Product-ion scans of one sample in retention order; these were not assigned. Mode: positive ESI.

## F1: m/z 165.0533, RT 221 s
Mass & Abundance \\
79.046 & 5 \\
121.017 & 13 \\
129.956 & 6 \\
139.006 & 6 \\
142.134 & 6 \\
143.992 & 7 \\
147.085 & 8 \\
165.054 & 100 \\

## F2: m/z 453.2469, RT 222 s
Mass & Abundance \\
90.040 & 6 \\
111.076 & 7 \\
150.135 & 7 \\
179.003 & 6 \\
185.081 & 7 \\
209.113 & 15 \\
217.070 & 7 \\
220.101 & 7 \\
245.133 & 7 \\
279.144 & 8 \\
280.152 & 6 \\
285.024 & 7 \\
285.057 & 10 \\
297.137 & 6 \\
323.145 & 14 \\
337.099 & 6 \\
338.177 & 6 \\
351.206 & 9 \\
355.203 & 8 \\
367.142 & 7 \\
389.232 & 6 \\
391.210 & 7 \\
400.117 & 6 \\
423.979 & 7 \\
450.251 & 10 \\
451.183 & 9 \\
451.275 & 39 \\
453.246 & 100 \\

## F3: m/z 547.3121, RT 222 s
Mass & Abundance \\
99.078 & 24 \\
154.096 & 24 \\
213.114 & 22 \\
217.143 & 27 \\
221.151 & 20 \\
227.129 & 25 \\
231.130 & 24 \\
233.075 & 35 \\
245.136 & 41 \\
261.107 & 26 \\
265.141 & 23 \\
287.131 & 24 \\
337.105 & 100 \\
337.198 & 32 \\
338.108 & 23 \\
343.187 & 23 \\
355.218 & 40 \\
359.205 & 35 \\
363.220 & 23 \\
369.244 & 43 \\
373.218 & 72 \\
398.216 & 21 \\
477.282 & 21 \\
511.295 & 41 \\
529.308 & 71 \\
545.261 & 25 \\
545.307 & 77 \\
545.347 & 75 \\

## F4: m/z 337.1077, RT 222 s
Mass & Abundance \\
83.047 & 2 \\
97.098 & 2 \\
100.034 & 2 \\
133.100 & 2 \\
149.054 & 2 \\
161.129 & 2 \\
190.958 & 2 \\
193.118 & 1 \\
202.896 & 2 \\
203.113 & 1 \\
205.157 & 1 \\
209.071 & 1 \\
211.059 & 2 \\
224.125 & 3 \\
233.079 & 3 \\
248.113 & 2 \\
261.039 & 1 \\
275.140 & 2 \\
279.031 & 1 \\
281.235 & 2 \\
297.153 & 1 \\
298.221 & 2 \\
299.196 & 1 \\
319.191 & 2 \\
321.206 & 2 \\
335.185 & 8 \\
335.222 & 10 \\
337.106 & 100 \\

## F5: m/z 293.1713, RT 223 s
Mass & Abundance \\
85.059 & 8 \\
95.079 & 8 \\
111.077 & 10 \\
112.081 & 7 \\
119.082 & 7 \\
123.037 & 23 \\
123.079 & 7 \\
133.094 & 13 \\
149.095 & 8 \\
161.063 & 8 \\
163.118 & 7 \\
165.121 & 8 \\
179.108 & 8 \\
183.101 & 9 \\
200.101 & 10 \\
202.023 & 12 \\
213.004 & 8 \\
239.146 & 7 \\
249.169 & 8 \\
269.109 & 9 \\
273.186 & 100 \\
274.198 & 31 \\
275.163 & 17 \\
275.220 & 10 \\
277.230 & 9 \\
281.125 & 11 \\
283.120 & 10 \\
293.174 & 36 \\

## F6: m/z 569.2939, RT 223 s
Mass & Abundance \\
135.081 & 6 \\
151.109 & 7 \\
211.062 & 6 \\
225.109 & 6 \\
230.090 & 6 \\
251.129 & 7 \\
261.114 & 6 \\
262.093 & 6 \\
355.114 & 6 \\
368.193 & 6 \\
381.117 & 8 \\
393.213 & 6 \\
395.123 & 6 \\
395.201 & 10 \\
407.209 & 6 \\
409.185 & 7 \\
425.030 & 6 \\
428.700 & 7 \\
429.065 & 7 \\
467.288 & 8 \\
519.326 & 8 \\
533.185 & 8 \\
537.298 & 7 \\
566.373 & 40 \\
567.246 & 15 \\
567.326 & 20 \\
567.388 & 9 \\
569.294 & 100 \\

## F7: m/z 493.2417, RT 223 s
Mass & Abundance \\
109.019 & 3 \\
123.042 & 2 \\
125.091 & 2 \\
142.072 & 2 \\
157.085 & 2 \\
159.129 & 2 \\
166.987 & 2 \\
187.003 & 2 \\
207.134 & 2 \\
220.063 & 2 \\
221.140 & 2 \\
273.174 & 2 \\
305.137 & 3 \\
306.147 & 2 \\
311.061 & 2 \\
349.161 & 4 \\
351.169 & 3 \\
385.131 & 2 \\
390.045 & 3 \\
394.168 & 2 \\
414.311 & 2 \\
449.300 & 2 \\
459.153 & 2 \\
461.327 & 3 \\
490.327 & 4 \\
491.259 & 9 \\
491.299 & 11 \\
493.240 & 100 \\

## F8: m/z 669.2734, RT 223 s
Mass & Abundance \\
125.049 & 3 \\
150.069 & 4 \\
169.099 & 6 \\
170.103 & 4 \\
181.070 & 4 \\
221.118 & 3 \\
227.142 & 6 \\
255.123 & 3 \\
285.101 & 3 \\
337.107 & 24 \\
337.173 & 3 \\
338.106 & 7 \\
339.213 & 4 \\
353.098 & 35 \\
354.098 & 8 \\
371.163 & 5 \\
407.214 & 3 \\
489.201 & 5 \\
544.095 & 3 \\
549.232 & 8 \\
609.254 & 19 \\
610.247 & 8 \\
637.314 & 3 \\
665.432 & 5 \\
666.372 & 3 \\
666.424 & 5 \\
667.352 & 9 \\
669.273 & 100 \\

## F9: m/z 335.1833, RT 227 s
Mass & Abundance \\
87.076 & 4 \\
99.037 & 6 \\
124.117 & 5 \\
133.055 & 5 \\
159.137 & 6 \\
169.115 & 4 \\
181.070 & 5 \\
184.049 & 5 \\
187.025 & 5 \\
196.170 & 4 \\
197.007 & 5 \\
199.155 & 5 \\
203.134 & 5 \\
211.091 & 4 \\
223.128 & 4 \\
234.138 & 6 \\
254.904 & 5 \\
263.080 & 6 \\
271.126 & 9 \\
277.106 & 6 \\
279.235 & 10 \\
282.097 & 5 \\
285.182 & 5 \\
297.151 & 4 \\
317.207 & 4 \\
320.100 & 6 \\
333.203 & 11 \\
335.181 & 100 \\

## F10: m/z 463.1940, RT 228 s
Mass & Abundance \\
89.054 & 2 \\
132.987 & 2 \\
143.104 & 3 \\
205.080 & 2 \\
209.117 & 2 \\
243.081 & 5 \\
262.263 & 3 \\
264.104 & 2 \\
267.157 & 2 \\
280.155 & 2 \\
289.154 & 3 \\
290.150 & 2 \\
296.103 & 2 \\
299.072 & 2 \\
309.160 & 2 \\
339.166 & 4 \\
343.662 & 2 \\
353.079 & 2 \\
388.685 & 2 \\
401.828 & 2 \\
421.157 & 2 \\
425.312 & 4 \\
443.328 & 2 \\
447.308 & 2 \\
460.247 & 3 \\
461.253 & 8 \\
461.298 & 5 \\
463.195 & 100 \\

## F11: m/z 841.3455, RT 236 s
Mass & Abundance \\
91.056 & 2 \\
123.081 & 2 \\
145.106 & 2 \\
179.079 & 2 \\
235.093 & 2 \\
295.182 & 2 \\
339.197 & 3 \\
340.181 & 2 \\
401.226 & 2 \\
409.236 & 2 \\
421.193 & 2 \\
480.239 & 2 \\
505.100 & 2 \\
527.245 & 2 \\
601.270 & 3 \\
605.298 & 2 \\
623.777 & 2 \\
661.258 & 2 \\
686.648 & 2 \\
721.300 & 4 \\
722.325 & 2 \\
759.261 & 2 \\
765.112 & 2 \\
781.326 & 16 \\
782.340 & 7 \\
783.222 & 2 \\
783.350 & 4 \\
841.347 & 100 \\

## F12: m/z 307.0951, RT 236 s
Mass & Abundance \\
83.080 & 6 \\
99.037 & 4 \\
105.030 & 4 \\
109.093 & 4 \\
113.145 & 3 \\
125.102 & 11 \\
147.115 & 3 \\
153.090 & 4 \\
180.067 & 4 \\
187.085 & 4 \\
208.134 & 4 \\
217.135 & 6 \\
220.134 & 3 \\
226.032 & 3 \\
233.145 & 3 \\
241.039 & 3 \\
244.084 & 5 \\
245.068 & 3 \\
249.114 & 3 \\
261.033 & 4 \\
263.079 & 9 \\
265.093 & 7 \\
267.177 & 3 \\
273.144 & 4 \\
289.184 & 4 \\
304.116 & 3 \\
305.175 & 12 \\
307.095 & 100 \\

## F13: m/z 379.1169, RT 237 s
Mass & Abundance \\
160.986 & 3 \\
165.125 & 3 \\
169.051 & 3 \\
170.121 & 3 \\
201.130 & 4 \\
202.006 & 3 \\
209.116 & 4 \\
217.160 & 3 \\
221.043 & 3 \\
233.031 & 3 \\
247.108 & 3 \\
252.075 & 3 \\
256.071 & 3 \\
267.052 & 4 \\
270.071 & 3 \\
284.071 & 3 \\
288.318 & 3 \\
304.193 & 3 \\
307.158 & 3 \\
319.233 & 4 \\
327.149 & 3 \\
334.669 & 5 \\
346.726 & 3 \\
356.381 & 3 \\
363.131 & 3 \\
366.214 & 3 \\
377.233 & 4 \\
379.114 & 100 \\

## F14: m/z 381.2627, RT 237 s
Mass & Abundance \\
89.060 & 6 \\
125.088 & 5 \\
127.110 & 5 \\
135.043 & 6 \\
154.012 & 6 \\
159.110 & 5 \\
160.951 & 6 \\
207.104 & 6 \\
222.137 & 5 \\
225.106 & 6 \\
229.051 & 6 \\
234.084 & 6 \\
237.025 & 5 \\
240.130 & 6 \\
247.149 & 11 \\
261.010 & 5 \\
265.138 & 14 \\
281.225 & 6 \\
311.078 & 5 \\
337.121 & 6 \\
359.873 & 5 \\
360.245 & 6 \\
363.208 & 8 \\
363.238 & 5 \\
379.126 & 17 \\
379.209 & 11 \\
379.300 & 6 \\
381.264 & 100 \\

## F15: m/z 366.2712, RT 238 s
Mass & Abundance \\
93.064 & 27 \\
95.084 & 27 \\
133.081 & 33 \\
143.102 & 23 \\
147.035 & 26 \\
156.075 & 54 \\
161.130 & 30 \\
182.974 & 26 \\
187.112 & 26 \\
194.069 & 23 \\
229.072 & 27 \\
239.056 & 26 \\
259.120 & 39 \\
262.142 & 33 \\
276.071 & 32 \\
289.082 & 28 \\
291.186 & 22 \\
293.097 & 23 \\
300.978 & 22 \\
305.214 & 59 \\
329.257 & 29 \\
333.157 & 27 \\
334.140 & 25 \\
337.087 & 22 \\
347.218 & 42 \\
348.255 & 95 \\
363.195 & 25 \\
366.275 & 100 \\

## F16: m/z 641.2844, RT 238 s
Mass & Abundance \\
89.055 & 3 \\
107.084 & 4 \\
167.120 & 4 \\
205.122 & 4 \\
217.143 & 4 \\
227.131 & 12 \\
245.071 & 4 \\
263.082 & 5 \\
313.023 & 3 \\
330.219 & 3 \\
365.202 & 4 \\
367.210 & 5 \\
415.160 & 4 \\
415.232 & 4 \\
438.275 & 3 \\
453.179 & 32 \\
454.182 & 10 \\
471.187 & 12 \\
472.175 & 4 \\
484.268 & 3 \\
583.172 & 3 \\
589.924 & 3 \\
595.336 & 4 \\
638.331 & 5 \\
638.389 & 5 \\
639.280 & 4 \\
639.334 & 23 \\
641.283 & 100 \\

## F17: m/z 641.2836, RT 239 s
Mass & Abundance \\
171.040 & 12 \\
171.100 & 13 \\
223.111 & 7 \\
227.123 & 24 \\
265.147 & 11 \\
324.236 & 8 \\
328.117 & 10 \\
330.177 & 8 \\
361.185 & 12 \\
399.252 & 9 \\
405.230 & 9 \\
411.175 & 7 \\
420.014 & 7 \\
453.179 & 28 \\
453.246 & 9 \\
454.178 & 11 \\
471.193 & 16 \\
475.465 & 9 \\
519.296 & 8 \\
527.318 & 10 \\
543.490 & 8 \\
605.277 & 8 \\
623.356 & 9 \\
623.422 & 7 \\
638.318 & 13 \\
638.357 & 10 \\
639.317 & 9 \\
641.281 & 100 \\

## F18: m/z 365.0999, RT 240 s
Mass & Abundance \\
99.114 & 2 \\
127.031 & 2 \\
137.101 & 2 \\
157.098 & 2 \\
169.091 & 2 \\
180.985 & 2 \\
183.109 & 2 \\
185.129 & 2 \\
191.002 & 2 \\
198.993 & 2 \\
223.148 & 2 \\
224.101 & 2 \\
235.094 & 2 \\
243.098 & 3 \\
293.110 & 4 \\
293.836 & 2 \\
307.143 & 2 \\
327.196 & 3 \\
329.257 & 2 \\
330.218 & 2 \\
345.226 & 2 \\
345.274 & 2 \\
350.199 & 3 \\
356.100 & 2 \\
357.166 & 2 \\
363.182 & 4 \\
363.220 & 7 \\
365.100 & 100 \\

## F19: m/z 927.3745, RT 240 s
Mass & Abundance \\
187.153 & 3 \\
259.052 & 2 \\
304.284 & 5 \\
383.238 & 2 \\
425.228 & 3 \\
452.747 & 3 \\
540.508 & 3 \\
564.276 & 2 \\
570.085 & 4 \\
588.795 & 3 \\
595.300 & 2 \\
611.323 & 3 \\
659.094 & 3 \\
663.380 & 2 \\
687.278 & 3 \\
736.024 & 2 \\
807.330 & 9 \\
808.963 & 2 \\
815.308 & 3 \\
820.664 & 2 \\
867.306 & 3 \\
867.367 & 20 \\
868.369 & 7 \\
868.424 & 3 \\
922.997 & 4 \\
924.501 & 3 \\
925.522 & 3 \\
927.380 & 100 \\

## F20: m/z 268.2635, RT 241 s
Mass & Abundance \\
95.076 & 1 \\
101.022 & 1 \\
113.091 & 1 \\
140.047 & 1 \\
142.065 & 1 \\
143.053 & 1 \\
151.153 & 1 \\
157.102 & 1 \\
177.181 & 1 \\
178.091 & 1 \\
186.088 & 1 \\
211.202 & 1 \\
245.048 & 1 \\
245.090 & 1 \\
247.171 & 1 \\
249.188 & 1 \\
251.164 & 1 \\
251.182 & 1 \\
263.101 & 1 \\
264.095 & 1 \\
268.264 & 100 \\

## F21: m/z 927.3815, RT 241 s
Mass & Abundance \\
168.090 & 2 \\
169.113 & 2 \\
268.261 & 6 \\
269.264 & 3 \\
305.189 & 2 \\
365.197 & 3 \\
371.324 & 8 \\
372.327 & 3 \\
373.343 & 1 \\
393.305 & 5 \\
403.224 & 1 \\
437.201 & 2 \\
493.277 & 2 \\
517.302 & 2 \\
554.234 & 1 \\
568.257 & 2 \\
624.652 & 2 \\
627.273 & 3 \\
690.822 & 2 \\
807.339 & 5 \\
808.334 & 4 \\
808.950 & 2 \\
867.356 & 15 \\
868.354 & 6 \\
869.385 & 3 \\
892.302 & 1 \\
925.338 & 2 \\
927.382 & 100 \\

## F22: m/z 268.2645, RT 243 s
Mass & Abundance \\
83.075 & 3 \\
95.081 & 9 \\
97.091 & 2 \\
111.079 & 2 \\
111.111 & 2 \\
119.085 & 3 \\
125.055 & 3 \\
125.095 & 4 \\
135.119 & 2 \\
141.087 & 3 \\
173.100 & 3 \\
191.138 & 4 \\
197.008 & 2 \\
205.125 & 4 \\
209.174 & 3 \\
212.090 & 2 \\
217.003 & 2 \\
223.205 & 2 \\
224.209 & 3 \\
224.984 & 2 \\
233.195 & 2 \\
237.045 & 2 \\
246.050 & 4 \\
248.103 & 4 \\
249.224 & 3 \\
251.195 & 4 \\
257.027 & 3 \\
268.264 & 100 \\

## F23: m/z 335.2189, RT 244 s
Mass & Abundance \\
85.096 & 4 \\
93.065 & 2 \\
95.082 & 3 \\
109.061 & 2 \\
127.071 & 2 \\
127.107 & 3 \\
137.127 & 2 \\
139.111 & 2 \\
179.134 & 3 \\
182.990 & 2 \\
191.141 & 2 \\
195.108 & 2 \\
200.071 & 2 \\
207.107 & 2 \\
221.122 & 2 \\
225.081 & 3 \\
231.066 & 3 \\
255.059 & 4 \\
257.158 & 3 \\
277.159 & 3 \\
295.066 & 3 \\
298.170 & 3 \\
310.123 & 3 \\
317.075 & 2 \\
327.140 & 4 \\
331.180 & 5 \\
333.202 & 12 \\
335.222 & 100 \\

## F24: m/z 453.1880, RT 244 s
Mass & Abundance \\
108.088 & 7 \\
143.108 & 9 \\
165.092 & 8 \\
177.123 & 6 \\
187.033 & 6 \\
217.067 & 6 \\
259.108 & 7 \\
267.115 & 6 \\
279.157 & 6 \\
300.184 & 7 \\
301.164 & 7 \\
311.122 & 8 \\
316.127 & 6 \\
319.222 & 7 \\
333.215 & 7 \\
335.222 & 10 \\
351.018 & 6 \\
369.199 & 16 \\
383.208 & 6 \\
410.155 & 6 \\
413.034 & 9 \\
415.306 & 6 \\
421.034 & 6 \\
427.526 & 7 \\
438.336 & 6 \\
451.194 & 6 \\
451.270 & 29 \\
453.192 & 100 \\

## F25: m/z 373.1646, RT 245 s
Mass & Abundance \\
100.080 & 5 \\
151.139 & 5 \\
163.112 & 10 \\
174.066 & 8 \\
181.086 & 9 \\
185.032 & 5 \\
199.140 & 9 \\
203.182 & 5 \\
213.113 & 5 \\
215.082 & 5 \\
231.112 & 5 \\
233.144 & 6 \\
235.085 & 7 \\
255.159 & 7 \\
262.901 & 5 \\
268.264 & 100 \\
269.266 & 25 \\
295.232 & 7 \\
318.253 & 7 \\
325.217 & 6 \\
330.015 & 6 \\
330.215 & 6 \\
355.302 & 6 \\
357.202 & 6 \\
371.157 & 5 \\
371.222 & 16 \\
371.284 & 8 \\
373.165 & 41 \\

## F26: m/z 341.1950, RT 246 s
Mass & Abundance \\
105.036 & 8 \\
125.089 & 5 \\
126.087 & 4 \\
139.075 & 6 \\
163.073 & 11 \\
165.101 & 5 \\
179.141 & 6 \\
181.097 & 6 \\
207.088 & 8 \\
209.113 & 5 \\
209.158 & 6 \\
217.162 & 5 \\
223.209 & 5 \\
231.150 & 5 \\
239.080 & 6 \\
246.984 & 5 \\
247.212 & 5 \\
257.067 & 5 \\
267.207 & 5 \\
278.998 & 5 \\
288.148 & 6 \\
289.097 & 5 \\
313.146 & 5 \\
326.313 & 5 \\
339.105 & 5 \\
339.220 & 9 \\
339.260 & 11 \\
341.196 & 100 \\

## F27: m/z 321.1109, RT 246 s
Mass & Abundance \\
89.020 & 7 \\
111.114 & 5 \\
123.116 & 6 \\
137.081 & 5 \\
151.147 & 6 \\
173.080 & 6 \\
174.136 & 9 \\
176.080 & 11 \\
185.983 & 7 \\
197.112 & 6 \\
215.036 & 7 \\
220.151 & 6 \\
237.154 & 6 \\
243.097 & 8 \\
255.214 & 9 \\
255.893 & 5 \\
259.169 & 5 \\
277.151 & 7 \\
279.102 & 6 \\
279.156 & 5 \\
281.251 & 5 \\
283.288 & 6 \\
301.220 & 11 \\
307.164 & 6 \\
311.055 & 6 \\
319.184 & 8 \\
319.224 & 5 \\
321.111 & 100 \\

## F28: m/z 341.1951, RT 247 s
Mass & Abundance \\
109.099 & 7 \\
114.043 & 6 \\
117.064 & 5 \\
125.094 & 5 \\
127.106 & 5 \\
155.066 & 6 \\
163.072 & 34 \\
163.109 & 5 \\
164.073 & 6 \\
167.012 & 6 \\
171.095 & 9 \\
189.082 & 7 \\
213.114 & 9 \\
220.863 & 6 \\
227.114 & 10 \\
247.116 & 9 \\
251.055 & 5 \\
261.004 & 9 \\
265.085 & 7 \\
272.164 & 7 \\
289.092 & 5 \\
325.203 & 9 \\
325.245 & 8 \\
334.229 & 7 \\
338.114 & 6 \\
339.221 & 10 \\
339.252 & 30 \\
341.195 & 100 \\

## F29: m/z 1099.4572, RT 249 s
Mass & Abundance \\
181.106 & 2 \\
193.108 & 2 \\
233.132 & 2 \\
245.049 & 1 \\
261.120 & 2 \\
273.167 & 1 \\
282.251 & 1 \\
313.196 & 1 \\
391.084 & 2 \\
448.037 & 1 \\
576.239 & 2 \\
599.258 & 2 \\
673.692 & 2 \\
679.312 & 3 \\
768.031 & 2 \\
829.382 & 1 \\
859.363 & 1 \\
860.358 & 1 \\
957.237 & 2 \\
979.427 & 4 \\
981.466 & 3 \\
1039.424 & 5 \\
1040.447 & 5 \\
1041.437 & 3 \\
1079.516 & 1 \\
1094.185 & 2 \\
1097.341 & 1 \\
1099.456 & 100 \\

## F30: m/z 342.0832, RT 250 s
Mass & Abundance \\
105.030 & 77 \\
106.032 & 9 \\
149.058 & 100 \\
150.061 & 8 \\
163.075 & 3 \\
194.972 & 4 \\
200.985 & 4 \\
212.985 & 8 \\
220.988 & 5 \\
239.000 & 14 \\
265.016 & 15 \\
267.014 & 10 \\
281.029 & 5 \\
283.027 & 79 \\
284.028 & 11 \\
285.024 & 4 \\
340.112 & 6 \\
342.081 & 13 \\

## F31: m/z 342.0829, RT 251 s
Mass & Abundance \\
105.029 & 88 \\
106.033 & 4 \\
149.057 & 100 \\
150.061 & 8 \\
163.072 & 4 \\
182.972 & 5 \\
200.985 & 3 \\
212.985 & 3 \\
220.990 & 4 \\
238.999 & 10 \\
265.016 & 21 \\
267.019 & 6 \\
281.033 & 4 \\
283.026 & 85 \\
284.029 & 14 \\
285.027 & 11 \\
340.115 & 3 \\
342.082 & 15 \\

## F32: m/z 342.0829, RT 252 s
Mass & Abundance \\
105.029 & 84 \\
109.141 & 4 \\
141.125 & 5 \\
149.035 & 4 \\
149.058 & 100 \\
150.061 & 13 \\
163.076 & 19 \\
183.979 & 5 \\
200.982 & 6 \\
212.983 & 5 \\
226.987 & 7 \\
239.001 & 13 \\
240.230 & 4 \\
265.016 & 28 \\
266.017 & 5 \\
267.018 & 21 \\
269.014 & 6 \\
281.029 & 5 \\
282.026 & 4 \\
283.027 & 84 \\
284.027 & 8 \\
285.028 & 17 \\
287.025 & 4 \\
340.109 & 9 \\
340.164 & 6 \\
340.217 & 4 \\
340.256 & 6 \\
342.081 & 18 \\

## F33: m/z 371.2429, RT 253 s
Mass & Abundance \\
84.075 & 8 \\
85.022 & 8 \\
107.084 & 6 \\
127.107 & 23 \\
143.104 & 7 \\
153.054 & 7 \\
171.094 & 8 \\
177.021 & 7 \\
189.108 & 13 \\
203.111 & 8 \\
219.137 & 7 \\
223.207 & 7 \\
229.069 & 7 \\
243.069 & 8 \\
268.263 & 30 \\
269.265 & 8 \\
274.140 & 8 \\
295.233 & 7 \\
317.991 & 8 \\
320.660 & 7 \\
324.331 & 10 \\
351.327 & 6 \\
352.093 & 8 \\
357.401 & 7 \\
361.193 & 7 \\
369.277 & 10 \\
369.383 & 16 \\
371.245 & 100 \\

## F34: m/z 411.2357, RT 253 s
Mass & Abundance \\
81.068 & 4 \\
123.084 & 4 \\
147.116 & 7 \\
151.075 & 4 \\
160.120 & 5 \\
171.097 & 5 \\
172.125 & 5 \\
194.123 & 5 \\
209.120 & 3 \\
223.128 & 4 \\
227.090 & 4 \\
239.119 & 4 \\
255.171 & 4 \\
282.176 & 4 \\
283.200 & 5 \\
287.016 & 4 \\
325.160 & 4 \\
337.192 & 4 \\
338.231 & 4 \\
353.136 & 6 \\
371.133 & 5 \\
375.260 & 5 \\
391.164 & 5 \\
391.245 & 4 \\
392.230 & 5 \\
399.237 & 4 \\
409.265 & 7 \\
411.236 & 100 \\

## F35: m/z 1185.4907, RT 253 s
Mass & Abundance \\
179.081 & 3 \\
208.113 & 1 \\
235.161 & 2 \\
320.179 & 1 \\
338.118 & 2 \\
503.278 & 2 \\
525.167 & 2 \\
559.299 & 2 \\
628.003 & 2 \\
668.828 & 2 \\
706.611 & 1 \\
744.374 & 2 \\
745.405 & 2 \\
755.810 & 2 \\
860.865 & 2 \\
945.418 & 2 \\
945.499 & 2 \\
946.399 & 3 \\
1005.411 & 2 \\
1027.135 & 2 \\
1065.458 & 5 \\
1066.482 & 3 \\
1068.266 & 2 \\
1125.464 & 7 \\
1126.484 & 5 \\
1127.471 & 2 \\
1182.567 & 3 \\
1185.492 & 100 \\

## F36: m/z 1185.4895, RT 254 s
Mass & Abundance \\
173.105 & 1 \\
263.022 & 1 \\
338.183 & 1 \\
405.201 & 1 \\
407.222 & 1 \\
538.339 & 2 \\
582.396 & 2 \\
673.465 & 1 \\
677.299 & 1 \\
747.786 & 1 \\
864.413 & 1 \\
867.230 & 1 \\
873.230 & 2 \\
938.281 & 3 \\
945.413 & 2 \\
948.914 & 1 \\
957.503 & 1 \\
968.269 & 2 \\
984.348 & 2 \\
1005.421 & 2 \\
1006.426 & 2 \\
1031.267 & 2 \\
1065.447 & 5 \\
1066.444 & 2 \\
1081.415 & 1 \\
1125.454 & 5 \\
1126.452 & 4 \\
1185.494 & 100 \\

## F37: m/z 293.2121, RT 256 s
Mass & Abundance \\
97.060 & 5 \\
99.076 & 4 \\
100.949 & 4 \\
119.085 & 5 \\
121.026 & 5 \\
125.090 & 5 \\
126.105 & 6 \\
151.114 & 26 \\
153.096 & 4 \\
178.135 & 7 \\
179.141 & 5 \\
195.138 & 5 \\
201.116 & 4 \\
211.098 & 4 \\
219.141 & 4 \\
237.148 & 6 \\
247.223 & 5 \\
248.209 & 4 \\
251.197 & 5 \\
257.195 & 8 \\
258.191 & 6 \\
272.147 & 6 \\
275.197 & 5 \\
277.217 & 8 \\
281.069 & 5 \\
291.120 & 4 \\
291.178 & 7 \\
293.214 & 100 \\

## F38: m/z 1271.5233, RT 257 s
Mass & Abundance \\
232.036 & 2 \\
307.172 & 2 \\
317.272 & 1 \\
361.181 & 1 \\
453.240 & 2 \\
459.290 & 1 \\
469.280 & 2 \\
546.314 & 1 \\
669.269 & 2 \\
724.841 & 1 \\
731.342 & 2 \\
800.120 & 1 \\
856.456 & 1 \\
862.805 & 1 \\
883.281 & 1 \\
919.462 & 1 \\
1001.086 & 1 \\
1051.303 & 1 \\
1091.437 & 3 \\
1092.461 & 2 \\
1151.485 & 2 \\
1152.481 & 4 \\
1153.507 & 3 \\
1211.520 & 6 \\
1212.204 & 1 \\
1212.512 & 6 \\
1267.600 & 2 \\
1271.529 & 100 \\

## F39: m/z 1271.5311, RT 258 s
Mass & Abundance \\
195.124 & 2 \\
423.383 & 2 \\
445.217 & 2 \\
516.301 & 2 \\
547.298 & 2 \\
598.412 & 2 \\
633.656 & 2 \\
669.310 & 2 \\
727.315 & 1 \\
737.146 & 2 \\
808.246 & 1 \\
888.503 & 1 \\
911.380 & 2 \\
915.281 & 2 \\
1007.037 & 2 \\
1067.839 & 2 \\
1082.402 & 2 \\
1091.496 & 3 \\
1151.484 & 3 \\
1152.342 & 2 \\
1152.485 & 4 \\
1153.490 & 3 \\
1211.446 & 2 \\
1211.520 & 6 \\
1212.515 & 5 \\
1213.520 & 2 \\
1224.896 & 2 \\
1271.529 & 100 \\

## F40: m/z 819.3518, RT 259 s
Mass & Abundance \\
81.066 & 8 \\
177.111 & 7 \\
179.082 & 6 \\
217.085 & 6 \\
227.211 & 10 \\
291.214 & 8 \\
321.147 & 7 \\
328.129 & 7 \\
335.219 & 6 \\
345.106 & 7 \\
442.202 & 7 \\
509.255 & 10 \\
556.320 & 8 \\
561.309 & 7 \\
582.268 & 7 \\
614.740 & 7 \\
627.204 & 7 \\
631.420 & 7 \\
699.315 & 10 \\
722.812 & 7 \\
744.365 & 8 \\
759.344 & 17 \\
760.334 & 8 \\
781.180 & 9 \\
815.803 & 8 \\
816.517 & 9 \\
817.512 & 10 \\
819.353 & 100 \\

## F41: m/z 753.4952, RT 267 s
Mass & Abundance \\
239.244 & 3 \\
251.161 & 2 \\
254.136 & 2 \\
254.166 & 2 \\
261.143 & 2 \\
278.240 & 2 \\
307.008 & 2 \\
334.180 & 3 \\
365.273 & 2 \\
407.166 & 2 \\
411.199 & 2 \\
437.205 & 3 \\
437.258 & 2 \\
454.086 & 2 \\
454.729 & 4 \\
456.100 & 2 \\
481.259 & 2 \\
486.511 & 2 \\
673.623 & 2 \\
691.462 & 2 \\
733.401 & 2 \\
737.421 & 2 \\
742.499 & 2 \\
749.415 & 3 \\
750.414 & 3 \\
750.554 & 2 \\
751.440 & 9 \\
753.497 & 100 \\

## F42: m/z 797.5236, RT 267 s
Mass & Abundance \\
95.043 & 3 \\
247.087 & 4 \\
266.158 & 3 \\
286.097 & 3 \\
337.109 & 4 \\
377.715 & 4 \\
427.687 & 3 \\
453.296 & 3 \\
463.298 & 3 \\
480.208 & 5 \\
481.917 & 3 \\
483.229 & 3 \\
485.315 & 4 \\
525.246 & 4 \\
557.791 & 4 \\
559.246 & 4 \\
585.772 & 3 \\
648.260 & 3 \\
691.313 & 4 \\
715.268 & 5 \\
735.523 & 3 \\
772.927 & 3 \\
793.488 & 4 \\
794.429 & 4 \\
794.487 & 5 \\
795.410 & 7 \\
795.540 & 93 \\
797.522 & 100 \\

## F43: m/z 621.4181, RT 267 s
Mass & Abundance \\
229.927 & 2 \\
243.941 & 2 \\
245.934 & 2 \\
246.919 & 2 \\
247.926 & 2 \\
267.942 & 2 \\
269.936 & 2 \\
289.945 & 3 \\
290.927 & 3 \\
291.939 & 2 \\
309.955 & 3 \\
331.956 & 4 \\
337.102 & 4 \\
351.959 & 4 \\
353.964 & 2 \\
393.973 & 4 \\
395.966 & 2 \\
413.982 & 2 \\
415.981 & 2 \\
455.988 & 4 \\
475.990 & 5 \\
477.991 & 10 \\
540.006 & 19 \\
541.008 & 3 \\
558.012 & 9 \\
618.364 & 2 \\
619.389 & 3 \\
621.418 & 100 \\

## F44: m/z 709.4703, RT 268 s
Mass & Abundance \\
89.052 & 4 \\
144.075 & 2 \\
147.008 & 2 \\
149.064 & 2 \\
167.106 & 3 \\
210.118 & 2 \\
226.120 & 2 \\
293.201 & 3 \\
318.131 & 4 \\
337.124 & 4 \\
355.156 & 3 \\
361.149 & 3 \\
365.133 & 14 \\
365.257 & 3 \\
366.134 & 3 \\
399.268 & 3 \\
411.239 & 3 \\
454.224 & 2 \\
472.327 & 2 \\
533.219 & 2 \\
551.391 & 2 \\
651.841 & 2 \\
682.620 & 2 \\
706.406 & 5 \\
706.456 & 3 \\
707.388 & 4 \\
707.443 & 7 \\
709.470 & 100 \\

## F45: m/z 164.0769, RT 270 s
Mass & Abundance \\
91.052 & 5 \\
105.030 & 100 \\
106.032 & 24 \\
164.077 & 42 \\

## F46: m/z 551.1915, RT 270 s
Mass & Abundance \\
105.028 & 4 \\
124.079 & 4 \\
149.023 & 4 \\
149.057 & 100 \\
150.060 & 9 \\
193.085 & 47 \\
341.106 & 4 \\
385.130 & 6 \\
548.357 & 13 \\
549.303 & 6 \\
549.360 & 8 \\

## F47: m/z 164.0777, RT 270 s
Mass & Abundance \\
94.070 & 5 \\
101.090 & 4 \\
105.030 & 100 \\
106.019 & 4 \\
106.034 & 5 \\
164.076 & 35 \\

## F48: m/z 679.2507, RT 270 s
Mass & Abundance \\
133.083 & 3 \\
337.104 & 100 \\
338.106 & 12 \\
365.137 & 69 \\
366.140 & 15 \\
676.900 & 6 \\

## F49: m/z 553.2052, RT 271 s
Mass & Abundance \\
89.055 & 2 \\
121.097 & 2 \\
122.068 & 1 \\
144.075 & 2 \\
149.061 & 6 \\
150.057 & 1 \\
167.107 & 1 \\
177.115 & 1 \\
193.086 & 2 \\
221.136 & 1 \\
233.066 & 1 \\
333.093 & 13 \\
334.099 & 2 \\
347.223 & 1 \\
366.145 & 1 \\
367.251 & 1 \\
431.173 & 2 \\
433.238 & 1 \\
457.274 & 1 \\
515.806 & 1 \\
523.537 & 1 \\
541.777 & 1 \\
550.328 & 2 \\
550.632 & 2 \\
551.319 & 10 \\
551.562 & 3 \\
551.656 & 7 \\
553.204 & 100 \\

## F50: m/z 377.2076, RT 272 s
Mass & Abundance \\
80.946 & 5 \\
109.059 & 4 \\
149.050 & 3 \\
167.068 & 3 \\
175.147 & 3 \\
221.056 & 3 \\
221.117 & 6 \\
225.082 & 3 \\
227.185 & 3 \\
242.144 & 4 \\
275.093 & 4 \\
277.117 & 9 \\
297.240 & 12 \\
298.243 & 5 \\
313.212 & 3 \\
318.220 & 3 \\
321.137 & 11 \\
323.857 & 3 \\
329.208 & 3 \\
330.254 & 3 \\
337.208 & 5 \\
338.155 & 3 \\
340.178 & 3 \\
343.224 & 3 \\
355.192 & 5 \\
373.232 & 4 \\
375.247 & 4 \\
377.207 & 100 \\

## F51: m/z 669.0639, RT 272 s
Mass & Abundance \\
89.055 & 6 \\
133.083 & 7 \\
144.072 & 3 \\
165.092 & 2 \\
166.090 & 4 \\
177.113 & 6 \\
188.104 & 4 \\
210.121 & 2 \\
221.138 & 4 \\
226.119 & 2 \\
254.145 & 3 \\
265.150 & 2 \\
291.229 & 2 \\
333.222 & 2 \\
355.230 & 2 \\
365.136 & 3 \\
366.130 & 2 \\
371.173 & 2 \\
375.203 & 2 \\
437.235 & 2 \\
451.228 & 4 \\
661.742 & 4 \\
666.403 & 3 \\
666.722 & 8 \\
666.914 & 2 \\
667.060 & 13 \\
667.398 & 7 \\
669.058 & 100 \\

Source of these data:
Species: Homo sapiens
MS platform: maXis
This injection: clinical group: healthy; material: skin
Dataset: DrugMetabolism
MassIVE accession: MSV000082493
